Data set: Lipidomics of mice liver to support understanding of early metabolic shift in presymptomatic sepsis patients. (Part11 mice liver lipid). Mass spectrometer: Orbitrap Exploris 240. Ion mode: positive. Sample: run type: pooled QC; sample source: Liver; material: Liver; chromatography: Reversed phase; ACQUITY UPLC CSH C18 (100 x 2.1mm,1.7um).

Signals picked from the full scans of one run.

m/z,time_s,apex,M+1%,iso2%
203.086,628,3.6e6,-,-
764.575,628,3.3e6,64,-
999.114,628,2.9e6,93,-
841.643,628,2.9e6,51,-
806.505,628,2.1e6,75,-
1039.316,628,2.1e6,-,-
788.030,628,1.7e6,-,-
355.070,629,3.9e6,35,28
268.978,629,3.5e6,-,-
285.010,629,2.8e6,-,-
744.553,629,2.7e6,61,-
983.265,629,1.6e6,-,-
1024.216,629,1.4e6,-,-
249.826,629,1.4e6,-,-
281.051,629,1.1e6,-,-
1049.300,629,9.9e5,95,-
775.603,629,9.2e5,-,-
748.585,629,7.2e5,-,-
1025.301,629,3.4e6,-,-
750.559,629,2.2e6,67,-
249.568,629,1.1e6,-,-
1033.314,630,1.5e6,-,-
1014.306,630,1.2e6,-,-
203.081,631,2.1e6,-,-
223.064,631,1.1e6,-,-
874.487,631,9.8e5,-,-
706.495,632,2.1e6,-,-
701.410,633,3.5e6,46,-
630.456,633,5.8e5,-,-
1102.266,633,1.1e6,-,-
760.237,634,4.5e5,-,-
820.622,634,9.8e5,-,-
816.551,634,4.4e5,-,-
685.204,634,3.3e5,-,-
1103.266,635,7.2e5,-,-
910.220,636,3.8e5,-,-
858.147,636,3.6e5,-,-
540.453,636,5.9e5,-,-
821.626,636,5.6e5,-,-
297.082,636,4.6e5,-,-
1194.219,636,3.8e5,-,-
760.463,636,2.9e5,-,-
819.279,637,3.8e5,73,-
818.279,638,4.3e5,-,-
684.203,638,3.7e5,-,-
541.538,638,2.8e5,-,-
790.612,639,4.1e5,-,-
1012.263,640,3.0e6,92,72
1010.251,640,4.5e5,94,-
1040.305,640,9.7e5,-,-
949.198,640,6.4e5,73,81
540.535,640,6.2e5,-,-
777.235,641,3.8e5,-,-
824.616,642,8.1e5,66,17
1041.307,643,9.2e5,91,71
806.570,644,3.1e5,-,-
862.631,646,3.1e5,-,-
1040.329,648,5.9e5,-,-
1042.333,648,4.8e5,60,-
613.481,650,4.9e5,-,-
822.636,650,3.5e5,56,-
817.193,650,6.8e5,76,-
911.218,650,6.6e5,74,42
608.525,650,5.1e5,44,-
855.150,650,5.1e5,69,63
776.607,650,4.8e5,22,-
1041.332,650,4.3e5,-,-
337.274,650,3.1e5,-,-
676.588,651,3.0e6,49,13
1256.003,651,1.6e6,83,41
720.590,651,1.6e6,46,12
910.217,651,6.4e5,-,-
629.454,651,3.3e5,48,-
862.251,652,3.3e6,79,69
617.514,652,8.2e5,47,14
876.266,652,6.3e5,-,-
690.603,652,5.9e5,51,15
788.518,652,4.8e5,59,-
938.248,652,3.8e5,85,73
836.616,652,3.9e6,54,-
766.536,652,2.0e6,48,-
1104.171,652,8.2e5,-,-
877.267,652,5.8e5,-,-
1162.231,652,4.3e5,75,44
371.241,653,5.0e5,-,-
782.504,653,4.2e5,36,-
850.488,653,4.1e5,49,27
660.556,653,3.9e5,-,-
661.555,653,3.8e5,-,-
774.601,654,3.3e6,50,-
834.599,654,1.2e6,56,-
1107.169,654,6.2e5,53,22
1132.201,654,4.8e5,111,99
819.192,654,4.5e5,-,-
828.506,654,4.4e5,58,-
817.644,654,3.5e5,54,-
1488.100,654,3.0e5,86,53
794.607,654,6.4e5,60,-
1161.232,654,3.7e5,-,-
1105.171,655,7.7e5,-,-
